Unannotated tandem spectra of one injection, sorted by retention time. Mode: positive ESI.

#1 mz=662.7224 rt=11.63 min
m/z        I(rel)
=====================
117.958    0.06
169.178    0.08
284.332    0.10
296.315    0.08
300.325    0.58
301.331    0.16
338.379    0.12
365.352    0.07
439.215    0.09
551.340    0.07
594.975    0.06
659.654    0.07
660.712    0.08
662.717    1.00

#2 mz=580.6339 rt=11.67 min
m/z        I(rel)
=====================
258.278    0.04
282.285    0.05
284.332    0.07
295.297    0.09
296.332    0.09
300.324    0.38
301.330    0.09
310.361    0.03
312.336    0.04
323.329    0.04
356.380    0.04
577.658    0.03
578.652    1.00
580.634    0.49

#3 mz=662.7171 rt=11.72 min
m/z        I(rel)
=====================
137.068    0.06
169.170    0.07
185.004    0.09
198.991    0.06
239.121    0.07
300.321    0.27
301.332    0.07
321.312    0.08
323.308    0.07
324.333    0.11
338.368    0.11
356.378    0.08
660.709    0.08
662.713    1.00

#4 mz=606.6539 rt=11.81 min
m/z        I(rel)
=====================
267.267    0.12
268.271    0.03
282.315    0.05
284.333    0.03
296.331    0.03
297.339    0.03
323.336    0.07
326.374    0.03
340.388    0.04
352.394    0.03
590.661    0.04
604.633    0.05
604.676    0.03
606.654    1.00

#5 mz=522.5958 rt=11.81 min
m/z        I(rel)
=====================
160.171    0.03
214.255    0.03
267.269    0.02
268.298    0.07
270.322    0.03
271.313    0.03
282.297    0.02
284.330    0.03
296.331    0.04
328.354    0.05
356.382    0.06
357.398    0.02
520.581    0.07
522.593    1.00

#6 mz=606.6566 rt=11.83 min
m/z        I(rel)
=====================
109.102    0.02
267.266    0.08
270.324    0.02
282.313    0.03
296.331    0.04
323.334    0.08
324.342    0.02
328.359    0.04
340.398    0.03
352.386    0.05
354.376    0.03
604.622    0.03
604.676    0.03
606.655    1.00

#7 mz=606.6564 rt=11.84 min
m/z        I(rel)
=====================
267.265    0.10
268.264    0.02
282.316    0.05
284.327    0.04
296.332    0.04
323.330    0.09
324.341    0.02
328.356    0.04
340.387    0.03
352.386    0.08
353.395    0.02
590.651    0.04
604.676    0.04
606.657    1.00

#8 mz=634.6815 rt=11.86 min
m/z        I(rel)
=====================
272.302    0.07
283.315    0.09
296.300    0.07
300.299    0.07
312.329    0.05
323.344    0.08
326.366    0.10
338.342    0.05
352.362    0.07
353.397    0.07
356.385    0.11
357.386    0.09
632.703    0.10
634.686    1.00

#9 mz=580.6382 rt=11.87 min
m/z        I(rel)
=====================
267.273    0.04
284.327    0.05
295.300    0.06
296.298    0.05
300.323    0.35
301.332    0.13
312.363    0.08
324.369    0.07
339.379    0.04
352.390    0.07
562.624    0.04
577.633    0.09
578.651    1.00
580.635    0.56

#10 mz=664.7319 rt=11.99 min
m/z        I(rel)
=====================
216.219    0.06
282.301    0.12
300.288    0.07
300.325    0.80
300.883    0.06
301.335    0.11
323.322    0.07
338.380    0.07
340.391    0.06
369.351    0.08
551.331    0.07
650.663    0.06
662.713    1.00
664.730    0.47

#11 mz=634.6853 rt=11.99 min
m/z        I(rel)
=====================
132.992    0.07
226.952    0.07
253.246    0.08
272.293    0.20
282.314    0.14
296.287    0.10
326.381    0.09
327.388    0.10
338.393    0.07
340.392    0.17
356.391    0.27
632.668    0.08
632.717    0.10
634.683    1.00

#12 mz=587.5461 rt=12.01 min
m/z        I(rel)
=====================
237.112    0.26
264.260    0.14
284.345    0.30
311.142    0.15
327.345    0.12
406.301    0.15
527.375    0.14
584.609    0.20
585.617    0.14
587.546    1.00

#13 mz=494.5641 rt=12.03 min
m/z        I(rel)
=====================
207.102    0.04
254.280    0.06
284.326    0.08
296.324    0.07
300.325    0.11
338.376    0.12
353.414    0.04
354.810    0.04
363.787    0.03
366.416    0.04
370.401    0.05
491.214    0.03
492.550    0.04
494.562    1.00

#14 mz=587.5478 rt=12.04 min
m/z        I(rel)
=====================
226.958    0.09
249.178    0.06
282.316    0.06
283.094    0.06
284.331    0.13
296.266    0.07
310.296    0.07
340.392    0.12
437.202    0.08
474.043    0.07
481.008    0.07
529.495    0.07
584.610    0.06
587.550    1.00

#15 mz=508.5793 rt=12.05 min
m/z        I(rel)
=====================
256.299    0.03
284.330    0.02
338.377    0.01
356.387    0.15
357.389    0.03
508.578    1.00

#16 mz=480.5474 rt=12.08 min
m/z        I(rel)
=====================
228.270    0.01
244.262    0.01
256.295    0.03
282.311    0.01
310.347    0.05
312.356    0.01
328.355    0.32
329.362    0.07
356.388    0.09
357.392    0.02
480.548    1.00

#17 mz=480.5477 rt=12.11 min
m/z        I(rel)
=====================
228.267    0.02
244.265    0.01
256.297    0.05
284.332    0.02
310.345    0.03
311.347    0.02
313.367    0.01
328.357    0.30
329.361    0.03
338.380    0.02
340.388    0.01
356.386    0.07
357.390    0.03
480.549    1.00

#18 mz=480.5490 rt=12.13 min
m/z        I(rel)
=====================
97.104     0.01
228.267    0.02
254.280    0.02
256.297    0.03
257.301    0.01
284.330    0.01
310.347    0.02
311.351    0.02
328.357    0.29
329.362    0.02
338.385    0.02
340.390    0.01
356.383    0.07
480.548    1.00

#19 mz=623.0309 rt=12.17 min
m/z        I(rel)
=====================
289.942    0.09
331.950    0.10
351.958    0.10
393.970    0.20
413.976    0.11
415.971    0.14
455.987    0.16
475.994    0.26
477.989    0.27
540.005    1.00
541.002    0.12
558.013    0.32
620.703    0.53
623.031    0.93

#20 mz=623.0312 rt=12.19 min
m/z        I(rel)
=====================
331.950    0.11
351.954    0.11
353.954    0.08
393.971    0.20
413.976    0.16
415.971    0.14
455.990    0.22
475.991    0.25
477.986    0.45
540.008    1.00
541.011    0.19
558.018    0.34
620.708    0.53
623.031    0.99

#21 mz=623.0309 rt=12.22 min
m/z        I(rel)
=====================
226.950    0.14
351.960    0.11
353.955    0.09
393.970    0.21
413.976    0.17
415.974    0.12
455.988    0.15
475.993    0.22
477.988    0.46
540.006    1.00
541.005    0.12
558.013    0.28
620.703    0.36
623.029    0.92

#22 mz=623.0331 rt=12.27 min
m/z        I(rel)
=====================
226.947    0.13
331.954    0.17
353.955    0.12
393.972    0.21
413.976    0.11
415.966    0.12
455.982    0.20
475.992    0.17
477.987    0.43
540.005    0.93
541.008    0.14
558.013    0.34
620.703    0.15
623.032    1.00

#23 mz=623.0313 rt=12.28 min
m/z        I(rel)
=====================
226.951    0.14
331.956    0.12
351.959    0.11
393.969    0.21
413.976    0.22
415.971    0.10
455.992    0.15
475.993    0.23
477.990    0.39
540.004    1.00
541.008    0.10
558.014    0.29
620.702    0.10
623.033    0.91

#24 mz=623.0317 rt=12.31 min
m/z        I(rel)
=====================
289.945    0.10
331.953    0.19
351.960    0.08
393.968    0.22
413.977    0.18
415.971    0.19
455.987    0.21
475.994    0.23
477.990    0.49
478.985    0.08
540.007    1.00
541.010    0.10
558.015    0.29
623.032    0.89

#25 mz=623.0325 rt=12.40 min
m/z        I(rel)
=====================
289.943    0.08
331.951    0.12
351.958    0.09
353.956    0.07
393.969    0.26
413.976    0.21
415.970    0.12
455.989    0.21
475.993    0.23
477.989    0.41
540.005    1.00
541.010    0.11
558.017    0.30
623.030    0.97

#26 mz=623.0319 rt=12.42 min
m/z        I(rel)
=====================
289.941    0.08
331.953    0.15
351.960    0.08
393.969    0.25
413.976    0.16
415.972    0.14
455.987    0.20
457.983    0.09
475.991    0.23
477.990    0.40
540.006    0.95
541.006    0.11
558.015    0.31
623.033    1.00

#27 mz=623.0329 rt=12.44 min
m/z        I(rel)
=====================
289.942    0.08
331.951    0.13
351.960    0.08
393.969    0.23
413.977    0.14
415.972    0.14
455.986    0.22
457.984    0.06
475.992    0.21
477.989    0.41
540.005    1.00
541.009    0.14
558.017    0.34
623.031    0.93

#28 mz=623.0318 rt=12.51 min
m/z        I(rel)
=====================
289.944    0.07
331.955    0.13
351.959    0.09
393.969    0.25
413.976    0.14
415.973    0.14
455.987    0.20
457.982    0.08
475.994    0.24
477.989    0.42
540.006    1.00
541.009    0.12
558.017    0.33
623.032    0.95

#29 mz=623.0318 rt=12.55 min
m/z        I(rel)
=====================
289.942    0.07
331.953    0.12
351.960    0.08
393.970    0.24
413.975    0.16
415.972    0.15
455.989    0.18
457.982    0.06
475.993    0.21
477.989    0.36
540.006    1.00
541.009    0.11
558.017    0.33
623.031    0.90

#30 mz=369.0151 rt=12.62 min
m/z        I(rel)
=====================
100.120    0.63
121.106    0.59
124.086    0.82
191.968    0.80
247.845    1.00
249.972    0.54
275.996    0.54
298.984    0.73
303.808    0.57
305.171    0.54
315.342    0.55
339.227    0.59
342.245    0.60
347.186    0.70

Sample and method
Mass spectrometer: maXis
Run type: blank
Method: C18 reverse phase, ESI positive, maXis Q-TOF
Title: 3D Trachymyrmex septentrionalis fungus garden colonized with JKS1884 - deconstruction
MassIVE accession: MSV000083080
